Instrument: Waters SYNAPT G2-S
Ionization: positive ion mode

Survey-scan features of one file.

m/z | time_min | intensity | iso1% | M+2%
194.128 | 4.99 | 7.8e2 | - | -
486.501 | 4.99 | 7.6e2 | - | -
625.848 | 4.99 | 5.2e2 | - | -
160.096 | 5.01 | 2.5e3 | 16 | -
261.047 | 5.01 | 6.5e2 | - | -
182.057 | 5.03 | 2.0e3 | - | -
271.059 | 5.03 | 7.4e2 | - | -
250.034 | 5.03 | 6.9e2 | - | -
337.948 | 5.03 | 5.5e2 | - | -
705.129 | 5.03 | 5.2e2 | 60 | -
284.329 | 5.03 | 4.6e2 | - | -
458.469 | 5.04 | 1.2e3 | 36 | -
514.531 | 5.04 | 1.2e3 | - | -
242.078 | 5.04 | 7.9e2 | - | -
529.870 | 5.04 | 7.7e2 | - | -
206.044 | 5.04 | 5.1e2 | - | -
148.096 | 5.04 | 4.8e2 | - | -
684.192 | 5.04 | 4.6e2 | - | -
205.998 | 5.06 | 1.4e3 | - | -
199.107 | 5.06 | 1.4e3 | - | -
108.011 | 5.06 | 1.4e3 | - | -
690.841 | 5.06 | 1.1e3 | 16 | 51
212.078 | 5.06 | 9.5e2 | - | -
262.037 | 5.06 | 6.0e2 | - | -
674.862 | 5.06 | 5.7e2 | - | -
226.084 | 5.06 | 5.1e2 | - | -
368.965 | 5.06 | 4.9e2 | - | -
527.871 | 5.08 | 1.7e3 | - | -
779.146 | 5.08 | 9.0e2 | 58 | 80
123.044 | 5.08 | 5.1e2 | - | -
268.298 | 5.08 | 5.1e2 | - | -
380.996 | 5.08 | 4.8e2 | - | -
227.127 | 5.08 | 4.7e2 | - | -
427.134 | 5.10 | 2.4e3 | 19 | 11
145.049 | 5.10 | 1.9e3 | - | -
348.928 | 5.10 | 1.9e3 | - | -
241.153 | 5.10 | 1.8e3 | 17 | -
262.164 | 5.10 | 1.6e3 | 17 | -
511.897 | 5.10 | 9.7e2 | - | -
240.052 | 5.10 | 7.2e2 | - | -
674.869 | 5.10 | 7.0e2 | - | -
513.894 | 5.10 | 5.1e2 | - | -
104.070 | 5.10 | 5.0e2 | - | -
685.200 | 5.10 | 4.5e2 | - | -
144.101 | 5.11 | 2.3e3 | 11 | -
248.148 | 5.11 | 1.6e3 | - | -
228.145 | 5.11 | 1.4e3 | - | -
206.102 | 5.11 | 6.0e2 | - | -
692.833 | 5.11 | 5.8e2 | - | -
136.075 | 5.11 | 5.5e2 | - | -
188.128 | 5.11 | 5.5e2 | - | -
489.915 | 5.11 | 5.3e2 | - | -
337.088 | 5.11 | 5.3e2 | - | -
293.061 | 5.11 | 5.0e2 | - | -
255.133 | 5.11 | 4.5e2 | - | -
213.098 | 5.14 | 2.2e3 | - | -
487.061 | 5.14 | 2.2e3 | 19 | -
326.946 | 5.14 | 9.0e2 | - | -
416.040 | 5.14 | 7.5e2 | - | -
451.960 | 5.14 | 7.2e2 | - | -
181.132 | 5.14 | 4.9e2 | - | -
684.202 | 5.14 | 4.6e2 | - | -
449.104 | 5.14 | 4.5e2 | - | -
130.086 | 5.16 | 2.1e3 | 15 | -
108.011 | 5.16 | 1.7e3 | - | -
539.019 | 5.16 | 9.8e2 | - | -
325.138 | 5.16 | 8.8e2 | 25 | -
163.977 | 5.16 | 8.3e2 | - | -
341.025 | 5.16 | 7.6e2 | - | -
758.218 | 5.16 | 5.8e2 | 57 | -
285.154 | 5.16 | 5.7e2 | - | -
212.102 | 5.16 | 4.8e2 | - | -
127.039 | 5.18 | 1.4e3 | 12 | -
414.004 | 5.18 | 1.4e3 | - | -
141.065 | 5.18 | 7.2e2 | - | -
288.991 | 5.18 | 6.9e2 | - | -
245.149 | 5.18 | 6.2e2 | - | -
204.134 | 5.19 | 7.1e2 | - | -
227.041 | 5.19 | 6.6e2 | - | -
340.101 | 5.19 | 6.3e2 | - | -
431.097 | 5.19 | 5.0e2 | - | -
373.271 | 5.21 | 1.6e3 | - | -
311.159 | 5.21 | 8.1e2 | - | -
303.070 | 5.21 | 6.3e2 | - | -
332.955 | 5.23 | 1.6e3 | - | -
130.049 | 5.23 | 8.0e2 | - | -
149.021 | 5.23 | 5.2e2 | - | -
185.959 | 5.24 | 2.5e3 | - | -
304.298 | 5.24 | 2.0e3 | - | -
249.023 | 5.24 | 1.4e3 | - | -
514.532 | 5.24 | 1.0e3 | - | -
325.051 | 5.24 | 9.1e2 | - | -
239.098 | 5.24 | 8.3e2 | - | -
165.054 | 5.24 | 7.8e2 | - | -
190.024 | 5.24 | 7.0e2 | - | -
240.267 | 5.24 | 6.3e2 | - | -
241.118 | 5.24 | 6.2e2 | - | -
148.004 | 5.24 | 5.4e2 | - | -
347.032 | 5.26 | 1.3e3 | - | -
261.082 | 5.26 | 1.0e3 | - | -
644.989 | 5.26 | 9.0e2 | - | -
160.034 | 5.26 | 6.5e2 | - | -
546.951 | 5.26 | 6.2e2 | - | -
513.969 | 5.26 | 6.0e2 | - | -
457.107 | 5.26 | 6.0e2 | - | -
262.981 | 5.26 | 5.2e2 | - | -
379.119 | 5.26 | 4.7e2 | - | -
267.961 | 5.26 | 4.6e2 | - | -
120.966 | 5.28 | 2.4e3 | - | -
366.974 | 5.28 | 1.5e3 | - | -
397.055 | 5.28 | 1.4e3 | - | -
759.975 | 5.28 | 1.4e3 | - | -
561.061 | 5.28 | 1.0e3 | - | -
344.983 | 5.28 | 9.8e2 | - | -
785.977 | 5.28 | 7.2e2 | - | -
678.473 | 5.28 | 5.7e2 | - | -
595.971 | 5.30 | 1.9e3 | - | -
643.061 | 5.30 | 1.5e3 | - | -
818.965 | 5.30 | 9.5e2 | - | -
725.064 | 5.30 | 8.4e2 | - | -
746.998 | 5.30 | 5.4e2 | - | -
685.969 | 5.30 | 5.3e2 | - | -
821.976 | 5.30 | 5.2e2 | - | -
636.970 | 5.31 | 1.6e3 | - | -
677.973 | 5.31 | 1.5e3 | 28 | -
718.976 | 5.31 | 9.8e2 | - | -
682.026 | 5.31 | 6.8e2 | - | -
554.970 | 5.31 | 5.8e2 | - | -
789.989 | 5.31 | 5.5e2 | 64 | -
508.990 | 5.31 | 5.5e2 | - | -
218.086 | 5.31 | 5.2e2 | - | -
720.515 | 5.31 | 4.6e2 | 88 | -
596.470 | 5.31 | 4.5e2 | 83 | -
226.044 | 5.33 | 2.0e3 | - | -
761.514 | 5.33 | 1.2e3 | - | -
813.994 | 5.33 | 8.5e2 | - | -
654.962 | 5.33 | 8.3e2 | - | -
731.991 | 5.33 | 7.6e2 | - | -
494.033 | 5.33 | 7.6e2 | - | -
842.481 | 5.33 | 6.5e2 | - | -
803.004 | 5.33 | 5.6e2 | 70 | -
256.052 | 5.35 | 9.9e2 | - | -
772.990 | 5.35 | 8.2e2 | - | -
830.988 | 5.35 | 7.9e2 | - | -
384.066 | 5.35 | 7.1e2 | - | -
801.483 | 5.35 | 5.2e2 | - | -
637.473 | 5.35 | 5.1e2 | - | -
800.982 | 5.36 | 1.2e3 | - | -
720.010 | 5.36 | 1.1e3 | 36 | -
836.544 | 5.36 | 9.5e2 | - | -
846.037 | 5.36 | 6.7e2 | - | -
846.007 | 5.36 | 4.8e2 | - | -
324.039 | 5.38 | 1.9e3 | - | -
570.046 | 5.38 | 1.4e3 | - | -
256.067 | 5.38 | 8.9e2 | - | -
488.044 | 5.38 | 8.0e2 | - | -
734.052 | 5.38 | 7.2e2 | - | -
628.467 | 5.38 | 6.0e2 | - | -
664.994 | 5.38 | 4.5e2 | - | -
835.012 | 5.41 | 1.9e3 | 26 | 28
160.034 | 5.41 | 1.9e3 | - | -
727.998 | 5.41 | 1.9e3 | - | -
126.021 | 5.41 | 1.5e3 | - | -
752.506 | 5.41 | 1.4e3 | - | -
841.981 | 5.41 | 1.3e3 | - | -
794.005 | 5.41 | 1.1e3 | - | -
185.960 | 5.41 | 1.0e3 | - | -
652.046 | 5.41 | 7.9e2 | - | -
792.986 | 5.41 | 5.9e2 | - | -
816.058 | 5.41 | 5.6e2 | - | -
245.073 | 5.41 | 4.6e2 | - | -
203.052 | 5.43 | 2.3e3 | 16 | 19
759.980 | 5.43 | 1.3e3 | - | -
685.959 | 5.43 | 7.5e2 | - | -
718.157 | 5.43 | 7.1e2 | - | -
754.995 | 5.43 | 6.2e2 | - | -
746.999 | 5.43 | 5.9e2 | - | -
767.967 | 5.43 | 5.9e2 | - | -
814.500 | 5.43 | 5.3e2 | - | -
760.477 | 5.43 | 5.0e2 | - | -
538.965 | 5.44 | 2.0e3 | - | -
263.073 | 5.44 | 1.8e3 | - | -
185.029 | 5.44 | 1.4e3 | - | -
605.036 | 5.44 | 1.3e3 | - | -
397.055 | 5.44 | 1.3e3 | - | -
532.171 | 5.44 | 1.2e3 | - | -
456.963 | 5.44 | 1.2e3 | - | -
636.154 | 5.44 | 1.1e3 | - | -
472.150 | 5.44 | 9.6e2 | - | -
554.153 | 5.44 | 9.5e2 | - | -
315.053 | 5.44 | 9.2e2 | - | -
349.036 | 5.44 | 8.6e2 | - | -
591.002 | 5.44 | 6.9e2 | - | -
584.028 | 5.44 | 6.7e2 | - | -
595.038 | 5.44 | 6.6e2 | - | -
649.988 | 5.44 | 6.6e2 | - | -
666.028 | 5.44 | 6.1e2 | - | -
513.037 | 5.44 | 6.0e2 | - | -
687.038 | 5.44 | 6.0e2 | - | -
286.972 | 5.44 | 5.3e2 | - | -
614.175 | 5.44 | 5.1e2 | - | -
479.056 | 5.44 | 4.7e2 | - | -
757.039 | 5.44 | 4.6e2 | - | -
292.959 | 5.46 | 2.5e3 | - | -
177.013 | 5.46 | 1.2e3 | - | -
561.060 | 5.46 | 1.1e3 | - | -
379.119 | 5.46 | 1.1e3 | - | -
374.962 | 5.46 | 1.0e3 | - | -
370.049 | 5.46 | 9.0e2 | - | -
226.143 | 5.46 | 8.9e2 | - | -
508.999 | 5.46 | 8.7e2 | - | -
673.000 | 5.46 | 7.0e2 | - | -
779.026 | 5.46 | 6.7e2 | - | -
270.130 | 5.46 | 6.3e2 | - | -
276.093 | 5.46 | 5.0e2 | - | -
502.024 | 5.46 | 4.9e2 | - | -
697.024 | 5.46 | 4.6e2 | - | -
467.161 | 5.48 | 1.9e3 | - | -
248.148 | 5.48 | 1.8e3 | - | -
242.050 | 5.48 | 1.7e3 | - | -
251.136 | 5.48 | 1.3e3 | - | -
489.142 | 5.48 | 1.2e3 | - | -
481.149 | 5.48 | 1.1e3 | - | -
511.038 | 5.48 | 7.0e2 | - | -
675.043 | 5.48 | 6.9e2 | - | -
134.096 | 5.48 | 6.8e2 | - | -
361.047 | 5.48 | 6.7e2 | - | -
830.037 | 5.48 | 6.0e2 | - | -
144.927 | 5.48 | 6.0e2 | - | -
308.932 | 5.48 | 4.6e2 | - | -
546.953 | 5.48 | 4.6e2 | - | -
718.946 | 5.48 | 4.5e2 | - | -
174.013 | 5.50 | 1.6e3 | - | -
248.097 | 5.50 | 1.1e3 | - | -
338.018 | 5.50 | 9.6e2 | - | -
277.998 | 5.50 | 8.6e2 | - | -
195.995 | 5.50 | 7.4e2 | - | -
144.047 | 5.50 | 6.5e2 | - | -
299.070 | 5.50 | 5.7e2 | - | -
383.038 | 5.50 | 5.1e2 | - | -
316.040 | 5.50 | 5.1e2 | - | -
755.009 | 5.50 | 5.1e2 | - | -
520.033 | 5.50 | 4.8e2 | - | -
219.035 | 5.51 | 2.2e3 | - | -
141.066 | 5.51 | 1.9e3 | - | -
262.993 | 5.51 | 1.2e3 | - | -
158.018 | 5.51 | 1.2e3 | - | -
218.050 | 5.51 | 1.2e3 | - | -
344.995 | 5.51 | 1.1e3 | - | -
162.013 | 5.51 | 9.4e2 | - | -
274.026 | 5.51 | 8.0e2 | - | -
433.142 | 5.51 | 6.7e2 | - | -
309.140 | 5.51 | 5.8e2 | - | -
116.992 | 5.53 | 1.2e3 | - | -
263.136 | 5.53 | 9.8e2 | - | -
331.122 | 5.53 | 9.1e2 | - | -
235.009 | 5.53 | 8.7e2 | - | -
207.998 | 5.53 | 8.2e2 | - | -
196.964 | 5.53 | 6.8e2 | - | -
356.028 | 5.53 | 5.5e2 | - | -
233.062 | 5.55 | 1.4e3 | - | -
369.107 | 5.55 | 9.6e2 | - | -
220.069 | 5.55 | 8.9e2 | - | -
347.117 | 5.55 | 5.3e2 | - | -
780.152 | 5.55 | 4.8e2 | - | -
325.138 | 5.56 | 1.2e3 | - | -
166.083 | 5.56 | 7.3e2 | - | -
331.038 | 5.56 | 7.0e2 | - | -
334.339 | 5.56 | 7.0e2 | - | -
369.102 | 5.56 | 6.4e2 | - | -
684.205 | 5.56 | 6.0e2 | - | -
114.054 | 5.56 | 5.6e2 | - | -
267.110 | 5.56 | 5.5e2 | - | -
276.144 | 5.56 | 5.0e2 | - | -
226.115 | 5.58 | 2.2e3 | - | -
174.087 | 5.58 | 1.1e3 | - | -
242.089 | 5.58 | 1.0e3 | - | -
190.045 | 5.58 | 5.0e2 | - | -
779.138 | 5.58 | 4.8e2 | - | -
267.138 | 5.58 | 4.6e2 | - | -
249.024 | 5.60 | 1.0e3 | - | -
382.049 | 5.60 | 7.2e2 | - | -
333.018 | 5.60 | 6.9e2 | - | -
780.143 | 5.60 | 6.9e2 | 75 | 42
266.173 | 5.60 | 6.8e2 | - | -
208.106 | 5.60 | 6.4e2 | - | -
270.155 | 5.60 | 5.4e2 | - | -
243.133 | 5.60 | 5.3e2 | - | -
258.130 | 5.60 | 5.2e2 | - | -
411.136 | 5.60 | 4.8e2 | - | -
337.088 | 5.62 | 1.0e3 | - | -
431.095 | 5.62 | 8.7e2 | - | -
209.116 | 5.62 | 8.3e2 | - | -
779.149 | 5.62 | 7.0e2 | - | -
227.102 | 5.62 | 6.0e2 | - | -
139.122 | 5.62 | 5.9e2 | - | -
167.117 | 5.62 | 5.7e2 | - | -
245.147 | 5.62 | 5.5e2 | - | -
158.128 | 5.62 | 5.2e2 | - | -
427.134 | 5.63 | 1.8e3 | - | -
293.063 | 5.63 | 1.7e3 | 12 | -
176.128 | 5.63 | 5.6e2 | - | -
191.106 | 5.63 | 4.8e2 | - | -
348.035 | 5.65 | 9.1e2 | 30 | -
236.149 | 5.65 | 7.1e2 | - | -
413.124 | 5.65 | 4.8e2 | - | -
781.152 | 5.65 | 4.5e2 | 65 | -
378.982 | 5.68 | 2.3e3 | - | -
671.079 | 5.68 | 1.5e3 | - | -
687.053 | 5.68 | 1.5e3 | - | -
199.020 | 5.68 | 1.2e3 | - | -
221.003 | 5.68 | 7.2e2 | - | -
211.106 | 5.68 | 6.4e2 | - | -
238.074 | 5.68 | 4.9e2 | - | -
157.061 | 5.70 | 2.4e3 | - | -
164.995 | 5.70 | 1.9e3 | - | -
111.055 | 5.70 | 1.8e3 | - | -
186.087 | 5.70 | 1.4e3 | - | -
262.037 | 5.70 | 1.1e3 | - | -
206.044 | 5.70 | 5.0e2 | - | -
240.095 | 5.71 | 1.6e3 | - | -
216.032 | 5.71 | 1.5e3 | - | -
141.066 | 5.71 | 1.2e3 | - | -
333.141 | 5.71 | 7.9e2 | - | -
201.073 | 5.71 | 7.6e2 | - | -
136.076 | 5.71 | 6.3e2 | - | -
294.180 | 5.71 | 6.0e2 | - | -
323.111 | 5.71 | 5.1e2 | - | -
349.114 | 5.73 | 7.2e2 | - | -
307.136 | 5.73 | 7.1e2 | - | -
174.123 | 5.73 | 5.2e2 | - | -
130.086 | 5.73 | 4.5e2 | - | -
132.102 | 5.75 | 1.2e3 | - | -
355.262 | 5.75 | 1.1e3 | 29 | -
146.117 | 5.75 | 1.0e3 | - | -
256.068 | 5.75 | 6.7e2 | - | -
373.272 | 5.75 | 5.0e2 | - | -
177.024 | 5.75 | 5.0e2 | - | -
398.024 | 5.76 | 6.2e2 | - | -
181.038 | 5.76 | 5.8e2 | - | -
200.011 | 5.76 | 4.5e2 | - | -
705.378 | 5.78 | 1.5e3 | - | -
221.128 | 5.78 | 1.3e3 | 16 | -
254.110 | 5.78 | 1.2e3 | - | -
209.128 | 5.78 | 1.1e3 | - | -
242.101 | 5.78 | 5.2e2 | - | -
317.121 | 5.78 | 4.7e2 | - | -
269.112 | 5.80 | 1.4e3 | - | -
146.081 | 5.80 | 1.0e3 | - | -
252.065 | 5.80 | 8.2e2 | - | -
100.075 | 5.80 | 5.9e2 | - | -
262.127 | 5.80 | 5.3e2 | - | -
155.042 | 5.80 | 5.0e2 | - | -
309.095 | 5.82 | 2.0e3 | 14 | 11
304.165 | 5.82 | 1.9e3 | 27 | -
279.170 | 5.82 | 1.0e3 | - | -
186.106 | 5.82 | 7.3e2 | - | -
264.999 | 5.82 | 6.8e2 | - | -
459.135 | 5.82 | 5.8e2 | - | -
288.203 | 5.82 | 5.4e2 | - | -
214.118 | 5.82 | 5.0e2 | - | -
169.097 | 5.82 | 4.6e2 | - | -
293.122 | 5.83 | 2.1e3 | 18 | -
229.129 | 5.83 | 1.4e3 | - | -
242.157 | 5.83 | 1.3e3 | - | -
233.051 | 5.83 | 1.2e3 | - | -
227.043 | 5.83 | 1.1e3 | - | -
253.129 | 5.83 | 9.9e2 | 25 | -
194.042 | 5.83 | 9.8e2 | - | -
249.025 | 5.83 | 9.6e2 | - | -
166.097 | 5.83 | 9.4e2 | - | -
230.095 | 5.83 | 4.6e2 | - | -
315.102 | 5.83 | 4.6e2 | - | -
172.060 | 5.83 | 4.4e2 | - | -
199.068 | 5.85 | 4.6e2 | - | -
156.077 | 5.87 | 1.3e3 | - | -
174.124 | 5.87 | 5.2e2 | - | -
145.050 | 5.87 | 4.8e2 | - | -
152.082 | 5.88 | 1.9e3 | - | -
290.123 | 5.88 | 9.7e2 | - | -
180.076 | 5.88 | 7.6e2 | - | -
220.069 | 5.88 | 5.9e2 | - | -
222.043 | 5.90 | 9.1e2 | - | -
383.095 | 5.90 | 6.0e2 | - | -
343.063 | 5.92 | 1.1e3 | - | -
181.037 | 5.92 | 8.8e2 | - | -
187.045 | 5.92 | 6.4e2 | - | -
204.032 | 5.92 | 5.4e2 | - | -
195.112 | 5.92 | 5.2e2 | - | -
147.091 | 5.95 | 6.5e2 | - | -
230.113 | 5.95 | 5.3e2 | - | -
381.020 | 5.95 | 4.6e2 | - | -
185.092 | 5.96 | 1.6e3 | - | -
153.040 | 5.96 | 1.2e3 | - | -
305.111 | 5.96 | 1.1e3 | - | -
239.138 | 5.96 | 9.5e2 | - | -
252.160 | 5.96 | 8.8e2 | - | -
334.175 | 5.96 | 8.6e2 | - | -
134.096 | 5.96 | 7.0e2 | - | -
167.081 | 5.96 | 6.6e2 | - | -
